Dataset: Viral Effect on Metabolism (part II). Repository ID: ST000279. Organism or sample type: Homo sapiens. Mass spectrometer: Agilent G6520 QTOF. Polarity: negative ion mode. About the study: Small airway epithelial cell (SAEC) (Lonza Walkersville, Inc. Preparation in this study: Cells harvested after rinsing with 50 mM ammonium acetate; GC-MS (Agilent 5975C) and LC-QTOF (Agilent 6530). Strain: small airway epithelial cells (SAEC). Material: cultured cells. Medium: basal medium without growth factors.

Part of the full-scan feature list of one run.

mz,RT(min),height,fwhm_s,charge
404.231,17.94,1.2e3,190,-
402.994,17.96,2.2e3,12,-
616.982,17.96,2.0e3,12,1
188.940,17.96,1.8e3,16,-
132.996,17.96,1.5e3,10,-
638.963,17.96,1.2e3,11,-
255.026,17.96,1.2e3,47,-
205.051,17.96,1.1e3,11,-
263.039,17.98,1.1e3,9,-
622.986,17.98,1.1e3,9,-
463.286,17.99,1.9e3,31,-
489.276,18.01,2.1e3,41,-
474.278,18.01,1.1e3,37,-
116.073,18.04,1.6e3,21,-
432.266,18.04,1.4e3,116,-
176.980,18.06,1.1e3,48,-
292.890,18.08,1.5e3,55,-
198.953,18.08,1.1e3,10,-
184.986,18.09,2.3e3,12,-
582.370,18.09,2.3e3,442,-
423.277,18.09,1.7e3,15,-
325.020,18.09,1.2e3,59,-
132.998,18.11,1.3e3,113,-
417.268,18.11,1.2e3,54,-
375.180,18.13,1.5e3,55,-
409.274,18.13,1.2e3,9,-
186.993,18.14,1.4e3,5,-
85.030,18.16,1.1e3,9,-
418.251,18.21,1.1e3,7,-
263.036,18.23,1.6e3,74,-
263.040,18.26,1.3e3,9,-
365.233,18.28,1.7e3,35,-
196.993,18.28,1.4e3,28,-
337.233,18.28,1.3e3,59,-
419.269,18.28,1.2e3,31,-
281.248,18.29,1.1e3,108,-
186.989,18.33,1.4e3,15,-
445.282,18.33,1.1e3,13,-
423.989,18.36,2.0e3,11,-
168.990,18.36,1.7e3,13,-
